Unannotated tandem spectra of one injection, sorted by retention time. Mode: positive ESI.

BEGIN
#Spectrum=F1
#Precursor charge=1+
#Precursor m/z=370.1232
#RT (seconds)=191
150.0887;1
156.0316;3
294.1099;7
311.2749;21
312.2386;8
322.1812;41
335.1785;5
338.1184;14
351.1910;2
352.1635;4
353.1833;7
370.1281;100
END

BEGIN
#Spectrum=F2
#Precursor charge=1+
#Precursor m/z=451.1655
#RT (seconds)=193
331.1391;4
387.1793;52
395.0456;100
395.6813;4
433.1180;49
END

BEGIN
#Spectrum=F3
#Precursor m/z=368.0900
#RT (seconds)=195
253.3092;4
305.2304;7
308.1723;4
315.2395;9
322.2134;5
324.1691;4
333.2177;16
336.3140;4
349.3484;8
350.1802;27
351.2126;100
END

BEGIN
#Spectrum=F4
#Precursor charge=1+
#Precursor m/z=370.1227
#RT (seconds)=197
156.0511;8
157.1263;3
202.1351;4
294.1055;13
311.2400;13
312.2650;7
322.1316;100
338.0733;37
352.2006;7
353.1975;7
END

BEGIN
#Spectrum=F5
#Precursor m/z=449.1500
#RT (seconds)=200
133.0865;3
147.0444;4
181.0632;8
260.9932;15
269.1309;12
329.1177;4
337.0245;36
353.1904;7
371.1980;8
393.0875;100
399.1497;4
END

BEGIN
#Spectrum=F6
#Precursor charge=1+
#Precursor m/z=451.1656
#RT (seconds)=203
331.0912;4
387.1597;51
395.0721;100
433.1183;47
END

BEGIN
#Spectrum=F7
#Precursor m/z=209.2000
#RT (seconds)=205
107.0995;4
113.1016;4
121.1099;11
133.1519;4
135.1402;7
139.1860;7
149.1355;19
151.1617;12
152.1469;6
153.1644;5
163.1045;10
167.1155;28
173.1708;8
177.1361;12
191.1010;100
192.1391;10
END

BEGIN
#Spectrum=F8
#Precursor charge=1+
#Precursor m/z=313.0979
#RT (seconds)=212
169.2056;10
181.1995;12
183.1648;65
184.1867;53
195.1137;11
207.2357;10
213.2629;10
225.2849;16
243.0883;9
253.1662;18
254.1550;10
267.0579;17
269.1619;9
271.1938;23
277.2953;20
281.3115;32
285.2171;12
295.0973;100
END

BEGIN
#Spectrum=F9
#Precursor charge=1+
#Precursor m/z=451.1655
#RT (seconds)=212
331.1212;4
387.1777;54
395.1099;100
433.1577;47
442.0816;5
END

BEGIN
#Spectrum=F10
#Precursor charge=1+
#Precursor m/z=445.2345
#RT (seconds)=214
255.1747;3
271.0902;10
313.1115;5
327.1558;3
357.1546;7
363.0141;3
384.9100;15
387.2214;8
399.2828;7
403.2242;3
409.1595;8
410.2043;4
413.3327;7
426.3699;5
427.2467;59
428.2731;100
429.1180;34
436.8004;15
END

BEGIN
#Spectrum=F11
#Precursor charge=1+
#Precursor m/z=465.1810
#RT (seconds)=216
331.1794;4
377.0452;3
387.1902;62
409.1083;57
433.1435;100
447.2560;4
END

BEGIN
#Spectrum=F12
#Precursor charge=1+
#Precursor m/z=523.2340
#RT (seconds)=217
406.8889;4
415.0069;12
415.8035;6
423.2850;5
435.1618;6
444.2847;7
451.3430;4
458.8645;11
463.2344;14
465.1755;49
477.3929;4
487.2712;7
491.3214;5
505.2294;34
506.1311;8
514.1303;20
514.9135;14
523.2269;100
END

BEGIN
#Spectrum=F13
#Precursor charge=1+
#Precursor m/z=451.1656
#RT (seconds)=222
331.1189;4
387.1883;52
395.0909;100
433.1524;47
END

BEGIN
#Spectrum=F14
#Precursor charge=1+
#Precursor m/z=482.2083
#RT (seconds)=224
133.0863;100
140.1427;24
147.0442;33
174.1499;15
177.1116;25
183.1746;59
190.0058;16
195.0411;45
254.7189;17
283.1754;70
328.1992;17
345.9963;16
377.0961;17
386.2100;26
393.2215;15
401.2148;18
406.2525;16
426.1192;25
END

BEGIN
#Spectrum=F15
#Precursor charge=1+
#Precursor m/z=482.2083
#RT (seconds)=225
283.1898;4
419.3037;5
422.1259;3
423.2350;4
426.0939;3
440.0014;8
447.2884;6
463.2874;5
464.3017;20
465.2111;100
END

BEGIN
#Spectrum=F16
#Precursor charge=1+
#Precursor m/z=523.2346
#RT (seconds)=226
393.1878;5
414.9227;5
415.6965;3
435.3261;10
444.1145;24
450.2650;4
451.3146;3
458.8547;32
463.2558;8
465.1776;100
487.3687;5
491.2289;4
504.3847;5
505.3643;14
506.3779;7
514.1519;15
514.7949;18
END

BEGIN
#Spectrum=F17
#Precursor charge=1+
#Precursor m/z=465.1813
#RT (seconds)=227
331.1563;4
387.1834;65
409.1038;43
433.1300;100
END

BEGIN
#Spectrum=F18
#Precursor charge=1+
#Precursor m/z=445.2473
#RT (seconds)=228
238.2479;4
255.1607;5
271.3162;12
313.2320;4
385.2318;7
387.0568;6
399.3842;6
409.4340;3
413.3340;3
426.3975;5
427.3149;65
428.3403;100
429.2335;12
436.7363;7
END

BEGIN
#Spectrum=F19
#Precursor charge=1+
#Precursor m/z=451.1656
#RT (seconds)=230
331.1298;5
387.1570;54
395.0534;100
433.1386;46
END

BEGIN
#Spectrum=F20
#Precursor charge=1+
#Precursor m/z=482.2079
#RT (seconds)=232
424.2253;3
440.1254;11
450.1673;4
463.3071;5
464.2815;17
465.1389;100
END

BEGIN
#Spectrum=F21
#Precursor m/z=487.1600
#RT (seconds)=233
371.2956;9
405.3518;5
426.4557;5
427.2336;8
429.3238;4
431.1961;12
439.9370;23
451.3103;5
455.2928;8
468.3927;14
469.3315;100
470.2731;32
481.3107;6
482.1141;10
END

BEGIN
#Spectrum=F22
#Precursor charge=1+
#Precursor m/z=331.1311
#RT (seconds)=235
83.0745;13
101.0227;4
175.0040;66
181.0201;6
227.0512;10
231.0180;40
252.9769;11
255.0803;5
271.0554;3
275.0276;100
285.1482;4
289.1951;4
303.1310;3
313.1595;25
314.2465;3
END

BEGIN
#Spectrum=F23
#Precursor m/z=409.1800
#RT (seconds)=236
117.0103;1
147.0210;1
175.0161;1
275.0697;1
313.1213;4
321.0302;1
331.1318;24
377.0931;24
391.1089;1
409.1768;100
END

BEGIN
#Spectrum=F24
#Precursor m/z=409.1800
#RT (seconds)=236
331.1132;64
377.0660;100
391.1874;7
END

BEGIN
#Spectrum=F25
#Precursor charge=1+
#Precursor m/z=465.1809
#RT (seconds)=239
331.1314;4
387.1898;64
409.1086;49
433.1436;100
END

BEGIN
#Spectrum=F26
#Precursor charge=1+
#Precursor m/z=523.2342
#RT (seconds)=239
464.5691;4
465.2530;100
491.4732;6
505.2810;21
506.3684;3
514.3996;10
515.0164;9
END

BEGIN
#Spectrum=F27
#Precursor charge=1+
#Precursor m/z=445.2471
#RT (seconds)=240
427.2729;64
428.3098;100
429.1990;8
END

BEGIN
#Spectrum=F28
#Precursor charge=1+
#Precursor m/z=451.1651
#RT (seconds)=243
331.0826;4
387.1681;54
395.0460;100
433.1176;48
451.1694;4
END

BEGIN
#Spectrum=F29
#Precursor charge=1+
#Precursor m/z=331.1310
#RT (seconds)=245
83.0633;10
175.0166;64
181.1397;6
227.0154;7
231.0467;43
275.0445;100
313.2105;9
END

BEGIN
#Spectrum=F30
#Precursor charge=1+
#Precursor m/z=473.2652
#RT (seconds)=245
409.1688;13
413.0925;3
417.2422;4
425.4607;29
427.4183;3
455.2192;15
456.2011;5
461.9362;4
467.3992;100
END

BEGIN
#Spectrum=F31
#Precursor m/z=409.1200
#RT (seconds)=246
331.0973;59
377.0490;100
391.2335;5
END

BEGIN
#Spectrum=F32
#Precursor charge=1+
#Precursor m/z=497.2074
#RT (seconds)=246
197.0027;13
401.1332;40
419.1884;100
440.0973;3
441.0763;8
447.1156;22
465.1441;54
479.1384;26
END

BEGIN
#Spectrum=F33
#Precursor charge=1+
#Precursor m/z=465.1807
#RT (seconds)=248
331.0770;4
387.1855;66
409.1119;39
433.1511;100
END

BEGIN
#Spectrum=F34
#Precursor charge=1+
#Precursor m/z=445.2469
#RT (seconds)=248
123.1308;5
269.3030;11
325.2548;13
326.3310;5
333.0159;5
385.1442;7
387.2477;15
403.0645;6
404.2630;7
409.1069;11
410.1372;6
413.3937;15
414.2699;6
426.6655;18
427.3403;61
428.3487;100
429.1430;18
436.8363;8
END

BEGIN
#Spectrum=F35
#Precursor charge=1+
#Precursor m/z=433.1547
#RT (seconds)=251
321.0373;20
347.1234;5
377.0953;100
377.7812;3
387.1880;3
388.2238;4
END

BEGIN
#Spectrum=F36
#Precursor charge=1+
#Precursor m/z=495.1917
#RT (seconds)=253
369.1722;14
439.1187;100
END

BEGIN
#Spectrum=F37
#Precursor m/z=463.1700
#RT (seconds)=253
275.0087;15
351.0402;21
407.1031;100
463.1660;34
END

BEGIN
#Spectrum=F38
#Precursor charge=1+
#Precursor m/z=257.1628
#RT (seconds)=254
115.1570;2
157.1235;2
159.1279;13
169.0387;2
171.1011;2
179.1951;2
197.1786;6
199.2054;4
201.1006;3
207.1551;6
211.1714;4
212.1862;3
215.1065;4
225.1121;5
229.1814;5
239.2278;24
240.1069;3
257.1615;100
END

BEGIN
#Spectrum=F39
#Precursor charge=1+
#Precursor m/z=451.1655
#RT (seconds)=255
331.1362;4
387.1631;50
395.0438;100
433.1063;47
434.1964;8
END

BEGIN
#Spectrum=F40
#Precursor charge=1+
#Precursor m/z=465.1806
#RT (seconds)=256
331.1417;4
387.2209;63
409.1227;58
433.1349;100
END

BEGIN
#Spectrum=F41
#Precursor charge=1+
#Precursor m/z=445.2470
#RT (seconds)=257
227.0939;21
240.2024;26
253.2028;49
255.1496;21
277.1991;27
279.2818;25
335.1619;20
346.1360;31
357.3798;20
387.2476;42
389.2070;20
409.3446;26
413.3716;31
418.8823;21
423.1145;17
427.2073;100
428.2177;20
429.2206;35
END

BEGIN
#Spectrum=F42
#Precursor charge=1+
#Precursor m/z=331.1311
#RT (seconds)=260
83.0681;10
101.0297;4
174.9856;67
180.9993;7
227.0623;8
231.0390;41
275.0375;100
301.0619;3
313.1307;4
END

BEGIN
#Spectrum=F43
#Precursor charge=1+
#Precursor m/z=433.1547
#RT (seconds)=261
321.0458;20
347.1075;4
377.0850;100
387.1519;3
388.2103;4
END

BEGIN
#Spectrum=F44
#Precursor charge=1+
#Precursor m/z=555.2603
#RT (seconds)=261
492.9849;22
496.3304;6
497.2704;100
502.7711;24
503.4753;3
537.4034;7
END

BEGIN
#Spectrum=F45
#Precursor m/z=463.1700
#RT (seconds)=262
275.0088;9
351.0402;18
407.1031;100
463.1659;26
END

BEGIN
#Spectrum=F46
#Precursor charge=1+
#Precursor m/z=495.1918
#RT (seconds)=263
369.1624;13
439.0977;100
END

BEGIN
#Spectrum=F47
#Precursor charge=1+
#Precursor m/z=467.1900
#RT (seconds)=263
117.0100;5
331.1320;21
332.1352;40
333.1370;70
371.1897;15
377.0916;7
378.0962;14
379.0977;32
387.1938;7
388.1991;14
389.2001;56
410.1217;7
411.1246;14
433.1539;8
434.1587;27
435.1609;100
449.1781;4
467.1866;27
END

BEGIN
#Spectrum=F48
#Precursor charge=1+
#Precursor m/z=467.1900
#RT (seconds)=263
332.1469;4
387.3368;10
388.2050;63
389.1685;32
409.0977;6
410.1123;24
411.0995;13
433.1846;10
434.1409;100
435.1256;55
END

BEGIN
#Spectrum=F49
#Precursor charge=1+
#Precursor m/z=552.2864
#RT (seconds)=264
465.1460;100
466.0360;12
493.1882;3
494.3242;4
499.3708;4
506.2489;5
534.3638;4
535.3195;8
543.8851;59
546.1511;4
END

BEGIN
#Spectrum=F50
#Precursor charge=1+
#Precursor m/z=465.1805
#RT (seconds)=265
331.1216;4
387.2369;67
409.1270;24
433.1474;100
END

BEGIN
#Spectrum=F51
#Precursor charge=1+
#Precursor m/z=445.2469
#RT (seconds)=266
117.1373;12
179.1025;23
188.0938;15
206.2064;42
251.2936;19
253.1110;9
307.3465;23
313.2720;20
315.1304;11
353.3669;11
357.1616;12
368.1488;26
397.0172;8
403.3807;10
427.4000;100
428.3184;14
429.2082;37
439.0121;22
END

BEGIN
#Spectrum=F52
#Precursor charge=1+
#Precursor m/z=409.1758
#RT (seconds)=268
245.0577;4
331.0938;59
352.0594;6
353.0602;7
377.0543;100
391.0667;8
END

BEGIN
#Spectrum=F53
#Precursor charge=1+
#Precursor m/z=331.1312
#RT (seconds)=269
83.0728;10
174.9918;68
181.0967;7
227.0440;9
231.0594;43
275.0298;100
313.1471;3
END

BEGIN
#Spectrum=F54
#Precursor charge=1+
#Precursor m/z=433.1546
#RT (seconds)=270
321.0641;27
347.0906;6
377.0901;100
387.1766;9
388.2178;20
END

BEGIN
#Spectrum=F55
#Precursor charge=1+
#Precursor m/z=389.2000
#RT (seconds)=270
175.0165;7
176.0199;5
177.0209;4
232.0821;4
233.0848;4
276.0727;4
277.0740;7
332.1348;30
333.1371;100
389.1997;16
END

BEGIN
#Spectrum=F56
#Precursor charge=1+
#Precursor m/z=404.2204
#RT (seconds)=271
127.0831;4
169.1805;5
208.0900;4
213.2574;4
243.0154;6
311.7148;77
341.2544;7
344.2323;6
347.2371;6
348.2198;8
349.0551;8
359.3347;4
363.2055;7
368.4134;8
369.1695;15
386.1857;25
387.1707;100
395.8538;5
END

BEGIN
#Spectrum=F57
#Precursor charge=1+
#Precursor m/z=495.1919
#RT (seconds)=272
369.1841;14
439.1155;100
440.0812;3
495.1850;20
END

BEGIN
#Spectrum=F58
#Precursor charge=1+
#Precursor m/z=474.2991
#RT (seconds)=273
329.3446;4
387.2009;100
388.3033;3
397.2736;5
403.3157;4
411.2513;5
414.3155;4
416.3210;4
421.2482;4
423.2738;4
426.5048;4
438.5118;6
439.3755;17
456.4397;21
457.2332;45
466.0979;8
468.0176;43
468.7703;4
END

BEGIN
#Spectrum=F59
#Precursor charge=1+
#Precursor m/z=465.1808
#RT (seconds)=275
331.0675;4
387.1483;66
409.0754;35
433.0940;100
END

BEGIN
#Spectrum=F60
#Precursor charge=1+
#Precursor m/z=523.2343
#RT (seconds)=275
316.9433;3
367.0882;3
385.2726;9
426.3172;3
429.9849;4
450.3067;4
463.2807;7
465.1488;100
466.1538;3
467.1255;4
476.3083;4
480.9347;5
485.2656;7
505.2902;18
506.2842;4
514.2675;6
517.4394;5
END

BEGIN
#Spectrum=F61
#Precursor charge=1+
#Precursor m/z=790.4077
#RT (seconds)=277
175.1962;7
235.2749;5
291.0821;8
349.3295;7
367.3192;7
403.2725;9
407.3401;5
464.7419;6
465.4089;6
605.3153;66
699.6606;5
705.2204;6
716.6355;6
732.2941;6
755.5643;6
760.3489;7
772.9837;25
773.6088;100
END

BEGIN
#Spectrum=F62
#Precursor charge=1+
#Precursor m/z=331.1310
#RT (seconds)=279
101.0562;5
175.0041;69
181.1202;7
227.0196;9
231.0521;39
275.0827;100
END

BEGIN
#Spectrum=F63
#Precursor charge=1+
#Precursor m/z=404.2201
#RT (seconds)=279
151.0481;6
225.0188;8
243.0223;5
253.2168;8
300.9388;6
303.2498;6
311.7506;100
327.2612;7
341.2493;14
348.2691;8
349.0570;14
360.2018;11
362.6769;5
363.3120;5
369.2354;12
386.4361;20
387.2532;71
396.3698;5
END

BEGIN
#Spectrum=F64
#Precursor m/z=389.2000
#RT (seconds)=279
175.0155;3
277.0743;3
332.1349;31
333.1368;100
389.1998;27
END

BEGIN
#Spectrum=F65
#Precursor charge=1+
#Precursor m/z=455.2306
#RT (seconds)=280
146.1017;5
187.0764;16
205.1206;6
209.0779;7
215.0708;32
219.1003;8
233.1178;13
243.0663;16
247.0966;21
252.9835;6
261.1123;70
289.1076;54
307.1568;9
331.1314;100
335.1528;6
353.1608;6
387.1938;53
413.1951;7
END

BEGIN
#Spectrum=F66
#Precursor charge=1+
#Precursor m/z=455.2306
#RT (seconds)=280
325.1159;8
335.2203;32
353.3605;8
362.8791;46
365.3454;11
367.2658;8
375.3403;8
381.1278;100
387.1468;83
395.2850;17
409.1735;29
411.1406;9
423.2355;7
427.2186;94
436.5089;7
437.2944;58
438.2372;12
446.7199;16
END

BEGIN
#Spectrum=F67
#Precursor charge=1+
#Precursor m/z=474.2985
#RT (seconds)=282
109.0531;7
387.1580;51
394.2258;6
397.3509;6
402.3790;8
410.4019;6
413.4200;7
414.2140;9
416.2892;7
419.1804;8
429.1454;10
439.2709;38
442.2614;6
456.2107;48
457.2560;100
458.2499;6
465.5224;10
468.0280;30
END

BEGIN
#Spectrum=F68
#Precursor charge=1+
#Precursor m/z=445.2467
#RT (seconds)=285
222.0892;16
237.2482;20
294.8887;13
313.2334;14
315.1623;23
327.0674;11
333.1245;100
382.3991;16
385.2729;41
387.7613;12
389.1791;42
399.1909;11
403.7378;26
410.2181;12
425.3527;13
427.3259;69
428.1803;39
429.0867;22
END

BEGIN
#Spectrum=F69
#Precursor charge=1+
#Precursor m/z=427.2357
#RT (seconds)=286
185.1562;22
203.1703;9
269.2221;32
295.2057;10
315.3258;38
334.0646;100
334.7383;23
367.2311;27
369.3199;9
381.1324;11
385.1530;12
391.2465;9
395.2653;10
408.6729;10
409.4012;48
410.2878;25
418.9007;9
427.2309;56
END

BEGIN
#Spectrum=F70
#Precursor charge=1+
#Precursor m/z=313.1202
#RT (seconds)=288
83.0623;58
175.0306;26
227.0488;7
239.2198;3
253.0464;4
257.0446;100
267.2266;4
283.1621;3
295.1665;14
END

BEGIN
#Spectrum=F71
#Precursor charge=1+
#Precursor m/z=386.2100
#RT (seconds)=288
193.1848;4
216.2065;4
225.1959;3
258.1897;4
295.1877;4
309.1628;5
314.2773;10
326.0997;4
328.0932;4
328.9450;3
331.2175;13
338.2541;10
351.3078;7
368.3979;28
369.2385;100
END

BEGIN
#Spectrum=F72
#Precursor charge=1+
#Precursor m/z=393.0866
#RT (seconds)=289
337.0075;100
375.2236;6
END

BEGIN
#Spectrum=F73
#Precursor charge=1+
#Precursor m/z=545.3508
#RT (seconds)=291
357.1788;5
423.3731;4
457.4065;7
463.0962;6
478.3775;100
479.1527;7
482.5178;4
485.1122;23
486.1660;8
487.3994;16
488.1892;32
489.1366;9
503.2081;8
509.2768;7
513.3056;7
527.3735;36
528.2668;7
536.3541;7
END

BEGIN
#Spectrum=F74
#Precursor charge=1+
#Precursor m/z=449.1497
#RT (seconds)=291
147.1172;5
260.9933;32
337.0249;54
393.0877;100
449.1501;43
END

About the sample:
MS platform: LTQ Velos ETD
Preparation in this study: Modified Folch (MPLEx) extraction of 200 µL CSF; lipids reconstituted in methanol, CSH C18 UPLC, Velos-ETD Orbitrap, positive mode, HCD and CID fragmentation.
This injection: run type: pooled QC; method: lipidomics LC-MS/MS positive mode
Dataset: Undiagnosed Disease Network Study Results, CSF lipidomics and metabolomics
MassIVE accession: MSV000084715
